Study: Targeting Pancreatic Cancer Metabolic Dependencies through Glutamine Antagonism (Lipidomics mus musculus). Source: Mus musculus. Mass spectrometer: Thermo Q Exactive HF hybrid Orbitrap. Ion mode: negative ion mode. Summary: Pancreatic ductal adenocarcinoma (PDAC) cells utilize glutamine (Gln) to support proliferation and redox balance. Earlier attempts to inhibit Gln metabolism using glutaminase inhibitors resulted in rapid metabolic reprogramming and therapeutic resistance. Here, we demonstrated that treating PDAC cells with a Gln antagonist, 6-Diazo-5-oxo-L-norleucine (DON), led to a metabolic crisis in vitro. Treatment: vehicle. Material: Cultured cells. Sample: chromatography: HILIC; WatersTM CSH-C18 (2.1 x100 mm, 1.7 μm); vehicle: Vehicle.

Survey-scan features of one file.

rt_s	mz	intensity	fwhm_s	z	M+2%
417	734.4998	7.0e4	10	1	13
417	720.4840	1.4e4	9	1	-
418	717.4731	3.4e4	8	1	9
418	832.5088	8.5e3	9	-	-
423	855.5052	7.3e4	8	1	15
423	357.3168	1.6e4	7	1	-
425	767.4888	7.2e3	7	1	-
426	553.8759	1.1e4	8	-	-
430	901.5237	2.5e4	8	1	17
430	983.5272	8.7e3	7	1	-
430	904.4985	7.5e3	8	1	-
430	877.4792	6.5e3	9	1	-
431	591.4043	1.1e4	9	1	-
431	437.3432	7.5e3	20	1	-
433	719.4888	4.3e4	8	1	10
433	746.5000	2.0e4	8	1	-
433	828.5031	9.7e3	7	1	-
433	842.5193	7.4e3	7	1	-
434	831.5052	1.6e4	14	-	-
435	564.3454	4.1e4	8	1	8
435	845.5101	1.0e4	9	1	-
435	963.5242	8.8e3	8	1	-
438	553.8761	1.5e4	5	-	-
446	819.5044	9.5e3	7	1	-
447	617.4200	3.2e4	13	1	7
448	719.4886	1.3e4	8	1	-
450	827.5081	2.3e4	8	1	-
450	845.5358	8.6e3	8	1	-
450	830.4824	8.3e3	7	1	-
450	909.5112	7.2e3	8	1	-
450	803.4632	7.0e3	7	1	-
454	869.5207	8.9e3	7	1	-
455	841.5260	7.0e3	7	1	-
456	831.5052	3.1e4	8	1	-
456	734.4998	2.7e4	11	1	11
458	795.5204	7.1e4	8	1	15
458	1151.7085	2.3e4	7	1	24
458	877.5236	7.2e3	9	1	-
460	820.1892	9.5e3	7	1	45
462	643.4359	2.9e4	17	1	9
462	810.5315	8.5e3	8	1	-
466	821.5361	3.7e4	8	1	16
469	857.5208	3.9e4	9	1	19
471	553.8759	1.1e4	7	-	-
471	913.5080	6.7e3	7	-	-
472	761.5188	2.0e4	12	1	-
473	748.5151	1.0e4	18	1	-
476	927.3822	8.1e3	8	1	-
477	836.5469	2.0e4	7	1	-
477	535.3042	1.6e4	8	1	-
481	806.5000	2.2e4	9	-	-
483	786.5311	2.2e4	9	-	-
483	869.5209	1.3e4	7	1	-
483	853.5235	1.0e4	9	1	-
484	907.5367	6.7e4	9	1	17
484	939.5247	8.0e3	9	1	-
484	989.5400	6.2e3	7	1	-
485	841.5259	2.3e4	8	1	11
490	832.5157	3.7e4	12	-	-
490	720.5207	6.5e3	11	1	-
493	889.5084	2.3e4	8	1	16
493	971.5117	7.2e3	9	1	-
493	865.4641	6.5e3	9	1	-
494	867.5416	5.7e4	9	1	15
494	774.5309	1.4e4	17	1	-
496	949.5450	6.2e3	9	1	-
498	1153.7239	6.8e3	8	1	-
500	831.5053	1.1e4	8	-	-
501	787.5345	1.1e4	10	1	-
502	760.5148	2.2e4	8	1	7
502	915.4811	1.3e4	7	1	26
502	942.4983	1.1e4	8	1	-
502	977.4699	6.3e3	7	1	-
504	939.5241	5.0e4	8	1	12
504	1021.5277	1.5e4	7	1	-
504	1007.5112	8.5e3	8	1	-
504	925.5080	8.2e3	8	1	-
504	1089.5140	6.5e3	7	-	-
506	732.4839	7.2e4	9	1	20
506	997.5276	1.8e4	10	1	17
506	918.4988	1.7e4	9	1	18
506	754.4658	1.2e4	8	1	-
506	953.4701	8.6e3	10	1	-
506	973.4828	6.3e3	8	1	37
507	915.5240	5.6e4	10	1	20
507	693.4728	2.8e4	8	1	-
507	891.4795	1.5e4	9	1	37
507	983.5116	1.2e4	9	1	-
507	901.5072	8.3e3	10	1	-
507	931.4888	8.0e3	7	1	-
507	1065.5140	6.7e3	10	1	-
510	759.5201	2.1e4	10	1	-
511	797.5358	1.8e4	21	1	17
513	409.3117	1.3e4	8	1	-
515	719.5362	5.0e4	8	1	11
515	815.5553	2.7e4	9	1	12
515	836.5474	2.0e4	8	1	18
515	897.5585	7.6e3	6	1	-
517	782.4999	3.8e4	8	1	13
517	553.8757	3.2e4	5	-	-
517	801.5394	2.5e4	8	1	-
517	941.4952	1.9e4	8	-	-
517	968.5144	1.7e4	9	1	-
517	1033.5280	1.6e4	9	1	16
517	855.5417	1.4e4	8	1	-
517	736.5267	1.3e4	5	1	-
517	709.5073	1.3e4	6	1	22
517	659.5148	1.2e4	6	1	-
517	1003.4855	1.0e4	10	-	-
517	469.8543	9.2e3	8	-	-
517	598.8947	8.6e3	9	-	-
517	1129.5459	7.9e3	8	1	-
517	791.5105	7.5e3	6	-	-
517	943.4949	7.3e3	8	1	-
517	539.8602	6.8e3	16	-	-
517	1050.5174	6.5e3	16	1	-
517	771.4983	6.5e3	6	-	-
517	551.8808	6.3e3	13	-	-
518	786.5310	3.8e4	9	1	15
518	1047.5431	3.0e4	8	1	17
518	812.5468	2.4e4	8	1	14
518	951.5250	1.4e4	10	1	-
518	1115.5304	9.2e3	10	1	-
518	1023.4991	8.6e3	8	1	-
518	1025.4678	6.2e3	6	1	36
518	981.5043	6.2e3	8	1	-
519	780.4817	1.6e4	13	1	-
523	909.5522	6.6e4	9	1	17
523	713.1320	1.0e4	10	3	-
524	818.5182	3.7e4	8	1	16
524	739.4897	2.1e4	8	1	-
524	712.4710	1.9e4	8	1	33
524	794.4741	9.5e3	7	1	31
524	830.4980	7.7e3	12	1	-
524	821.4937	7.1e3	8	1	-
524	557.1092	6.5e3	12	-	-
526	808.5155	4.5e4	13	1	13
526	804.5029	4.1e4	8	1	10
526	886.5060	1.9e4	8	1	-
526	801.4921	1.5e4	9	1	-
526	790.4869	1.2e4	7	1	-
526	662.4781	1.1e4	8	1	-
526	900.5221	1.1e4	7	1	-
526	774.4610	1.1e4	8	1	-
526	872.4905	1.0e4	8	1	-
526	954.4939	6.3e3	12	-	-
527	836.5305	7.1e3	16	-	-
528	807.5050	1.3e4	9	-	-
528	916.5273	9.6e3	14	-	-
532	862.5631	3.3e4	9	1	17
535	553.8759	3.1e4	5	-	-
535	769.5044	2.7e4	8	1	-
535	539.8601	9.6e3	13	-	-
535	843.5421	7.4e3	9	-	-
536	845.5204	4.4e4	8	1	12
536	844.5457	1.3e4	5	-	-
536	720.5200	6.5e3	9	1	-
538	827.5553	4.6e4	8	1	14
538	841.5707	4.0e4	9	1	13
538	909.5576	2.4e4	8	1	17
538	735.5231	2.1e4	9	1	-
538	895.5388	2.0e4	8	1	-
538	941.5391	1.5e4	13	-	-
538	797.5137	1.2e4	8	1	-
538	923.5744	1.1e4	9	1	-
538	991.5615	8.6e3	8	1	-
538	977.5456	8.0e3	8	1	-
538	820.4999	6.4e3	4	-	-
539	685.5302	1.7e4	8	1	-
539	817.5262	1.7e4	11	1	-
539	827.5078	1.6e4	13	1	14
539	867.5414	1.5e4	8	1	-
539	821.5368	9.2e3	7	-	-
539	363.3274	7.2e3	11	-	-
539	819.4960	6.7e3	7	-	-
540	774.5306	1.1e4	9	1	-
543	823.4642	1.2e4	9	1	22
543	795.5199	8.6e3	13	1	-
543	942.5430	8.2e3	16	-	-
543	915.4969	7.9e3	9	1	56
544	765.5047	4.9e4	9	1	12
544	912.5214	4.3e4	9	1	17
544	898.5058	2.4e4	9	1	16
544	820.4891	2.3e4	9	1	21
544	816.5026	2.2e4	8	1	15
544	800.4763	2.2e4	9	1	-
544	926.5369	2.1e4	9	1	16
544	847.5086	2.0e4	9	1	-
544	994.5241	1.5e4	8	1	13
544	902.4925	9.4e3	9	1	36
544	888.4768	8.7e3	9	1	46
544	1062.5123	7.7e3	8	1	-
544	762.1559	7.1e3	9	1	-
544	904.4629	7.0e3	11	1	-
544	440.2842	6.6e3	16	-	-
544	615.5398	6.6e3	20	1	-
544	393.2946	6.5e3	106	-	-
544	970.4809	6.4e3	9	1	-
546	738.4864	4.7e4	9	1	27
546	688.4935	2.5e4	9	1	11
546	980.5093	1.6e4	9	1	-
546	929.5130	8.7e3	8	1	-
546	806.4736	7.7e3	8	1	-
546	807.5041	7.2e3	8	-	-
546	553.9121	6.8e3	11	-	-
548	893.5569	3.9e4	10	1	17
549	746.5360	7.0e3	12	-	-
551	871.5362	4.9e4	9	1	16
552	784.5151	1.4e4	20	-	-
552	965.5393	1.4e4	8	1	-
552	797.5359	1.2e4	9	-	-
553	843.5410	1.4e4	10	-	-
555	798.5317	1.2e4	9	1	-
555	880.5339	6.6e3	8	1	-
556	828.5644	3.9e4	8	1	12
557	827.5562	8.1e3	11	-	-
559	796.5728	1.2e4	8	1	-
559	745.5519	9.6e3	9	-	-
561	941.5396	1.5e4	9	1	15
563	821.5198	5.1e4	9	1	10
563	553.8755	3.8e4	5	-	-
563	539.8601	1.0e4	5	-	-
563	469.8540	7.1e3	8	-	-
564	791.5206	4.9e4	9	1	32
564	764.5021	4.8e4	9	1	29
564	938.5373	4.4e4	9	1	14
564	952.5528	2.7e4	9	1	13
564	924.5217	2.6e4	9	1	-
564	846.5051	2.5e4	9	1	33
564	842.5180	2.2e4	9	1	-
564	826.4919	2.0e4	9	1	-
564	873.5244	1.9e4	9	1	17
564	1006.5249	1.7e4	8	1	16
564	1020.5406	1.6e4	9	1	18
564	849.4792	1.0e4	9	1	29
564	914.4932	8.4e3	9	1	-
564	941.5123	8.3e3	9	1	-
564	832.4900	8.2e3	8	1	45
564	1088.5277	7.4e3	9	1	-
564	946.5355	6.8e3	8	1	-
564	930.4785	6.6e3	9	1	57
565	619.4354	2.9e4	11	1	11
565	714.5093	2.3e4	9	1	13
565	955.5282	8.7e3	11	-	-
565	928.5081	8.4e3	8	1	-
565	788.1506	7.6e3	9	1	-
565	848.4752	7.1e3	9	-	-
565	1034.5558	6.3e3	8	-	-
567	808.5151	1.3e4	8	1	-
569	760.4938	5.3e4	8	1	-
570	833.5205	2.7e4	9	1	-
570	753.5432	2.6e4	9	1	12
572	735.5676	5.2e4	8	1	14
572	569.4544	3.8e4	8	1	-
572	542.4353	1.9e4	9	1	32
572	771.5199	1.2e4	18	-	-
572	566.4798	9.8e3	9	1	-
572	721.5521	8.6e3	8	-	-
573	824.5467	1.9e4	8	1	-
573	758.4995	1.5e4	12	1	-
573	906.5500	8.7e3	9	1	-
573	920.5654	8.3e3	9	1	-
576	750.5312	1.4e4	12	1	24
576	953.5376	9.2e3	8	-	-
576	909.5523	8.2e3	14	1	-
577	847.5358	6.2e4	10	1	15
577	784.5153	1.7e4	14	1	-
577	967.5551	1.4e4	9	1	-
577	730.5493	7.4e3	7	-	-
578	746.4994	2.0e4	9	1	-
578	925.5462	1.4e4	8	1	-
580	819.5413	5.7e4	9	1	12
580	485.3642	1.4e4	9	1	-
580	901.5448	6.7e3	7	1	-
581	864.5780	2.5e4	9	1	17
581	858.5134	1.0e4	8	-	-
581	923.5263	8.3e3	7	-	-
581	831.4950	6.9e3	14	-	-
581	841.5223	6.8e3	8	-	-
582	855.5389	3.0e4	9	-	-
582	747.5201	2.1e4	12	-	-
582	897.5518	1.8e4	8	1	13
582	937.5437	9.7e3	17	-	-
583	660.4626	1.8e4	9	1	-
583	766.5623	1.0e4	8	1	-
583	727.4551	1.0e4	14	1	-
583	822.5886	9.1e3	9	1	-
587	718.5046	2.3e4	9	1	12
587	810.5311	1.2e4	13	1	-
589	954.5352	1.4e4	12	1	-
589	989.5067	7.6e3	10	1	-
590	951.5603	4.5e4	10	1	24
590	1033.5639	1.6e4	10	1	21
590	553.8758	1.3e4	24	-	-
590	927.5158	1.2e4	12	1	43
590	1019.5474	8.9e3	13	-	-
590	796.5153	7.2e3	9	-	-
591	695.4673	9.9e3	9	1	-
593	761.5832	4.0e4	14	1	15
593	710.4782	1.4e4	8	1	-
593	772.5148	1.1e4	14	-	-
594	733.5519	2.0e4	9	1	-
594	750.5422	6.8e3	7	-	-
594	723.5233	6.6e3	7	1	-
595	829.5710	1.4e4	10	1	13
595	861.5428	1.0e4	9	1	-
595	894.2077	8.8e3	8	1	71
596	859.5362	7.0e4	9	-	-
596	895.5728	5.2e4	12	1	13
596	776.5466	2.0e4	12	1	-
596	720.5206	6.2e3	8	1	-
598	800.5467	1.7e4	18	-	-
598	733.5046	1.6e4	16	1	-
598	771.5198	8.1e3	10	-	-
598	833.5206	7.9e3	7	-	-
599	872.6040	6.2e3	8	-	-
600	671.4674	6.6e4	16	1	10
600	744.5206	6.5e3	10	1	-
600	732.5208	6.3e3	8	-	-
602	822.5678	1.2e4	8	1	-
602	753.4706	7.6e3	13	1	-
603	882.5503	7.4e3	18	1	-
604	762.5309	7.2e4	12	1	8
604	750.5309	6.1e4	8	1	11
604	847.5362	2.7e4	13	1	15
604	768.4818	1.4e4	8	1	-
604	748.5152	1.0e4	12	1	-
604	736.5152	1.0e4	10	1	-
604	801.5508	7.0e3	17	-	-
606	830.5186	6.4e3	12	1	-
607	772.5517	6.2e3	12	1	-
608	799.5517	1.5e4	13	-	-
608	759.5202	1.1e4	16	-	-
610	838.5625	3.7e4	8	1	23
610	721.4833	6.8e3	17	1	-
611	941.5396	2.5e4	12	1	20
611	944.5139	8.5e3	13	-	-
611	917.4954	6.6e3	12	-	-
612	784.5153	2.2e4	8	1	-
612	818.4976	2.0e4	8	1	7
612	991.5556	1.8e4	8	1	16
613	713.1320	1.8e4	12	1	26
613	1023.5433	8.6e3	13	1	-
613	869.1538	6.9e3	12	1	38
613	1073.5585	6.8e3	7	1	-
615	845.5571	2.1e4	16	1	17
615	761.5832	2.1e4	8	1	-
615	485.0695	8.3e3	9	-	-
617	708.5198	1.4e4	8	1	-
617	873.5519	1.0e4	13	1	19
619	848.5836	9.2e3	9	1	-
619	804.5393	6.5e3	10	1	-
620	809.5208	1.7e4	8	1	-
620	790.5538	1.2e4	17	1	-
620	790.5227	6.4e3	12	-	-
621	792.5779	9.4e3	9	1	-
621	762.5098	9.2e3	9	1	-
621	718.4839	8.7e3	7	1	-
625	912.5714	1.6e4	10	1	-
625	844.5341	1.0e4	12	1	-
625	858.5506	9.6e3	12	1	-
625	746.5363	8.9e3	20	1	-
625	847.5362	7.3e3	18	1	-
626	864.5781	3.1e4	16	1	19
626	967.5553	2.8e4	10	1	17
626	762.5307	2.5e4	10	1	15
628	1049.5588	1.2e4	8	1	-
628	914.4721	6.9e3	8	1	-
629	856.5130	3.5e4	8	1	18
629	761.5832	1.2e4	9	-	-
629	857.5567	1.2e4	10	-	-
629	687.4817	1.0e4	8	-	-
629	919.5088	6.5e3	9	-	-
630	938.5164	1.2e4	9	1	24
634	869.5572	1.9e4	9	1	14
637	818.5940	6.6e3	10	1	-
638	553.8757	1.4e4	5	-	-
638	826.5627	8.4e3	14	1	-
641	873.5520	3.0e4	9	1	14
641	920.5143	2.1e4	16	-	-
641	903.5240	1.3e4	12	1	18
641	713.4976	9.0e3	16	1	-
641	1081.5457	8.0e3	12	1	-
642	999.5432	2.7e4	10	1	19
642	734.5361	2.1e4	17	1	15
642	893.4950	2.1e4	12	1	38
642	985.5272	1.7e4	10	1	-
642	955.4859	1.2e4	12	1	21
642	1067.5305	1.1e4	10	1	-
642	830.5556	1.1e4	10	1	-
642	816.5392	1.1e4	10	1	15
642	933.5050	9.1e3	10	1	-
642	975.4981	8.2e3	12	1	40
642	697.4829	7.5e3	22	-	-
642	978.4726	7.1e3	12	-	-
643	705.4880	9.3e3	12	1	-
643	772.5519	8.8e3	12	1	-
645	840.5778	3.5e4	9	1	14
646	845.5568	2.3e4	9	1	15
646	870.5491	1.1e4	9	1	-
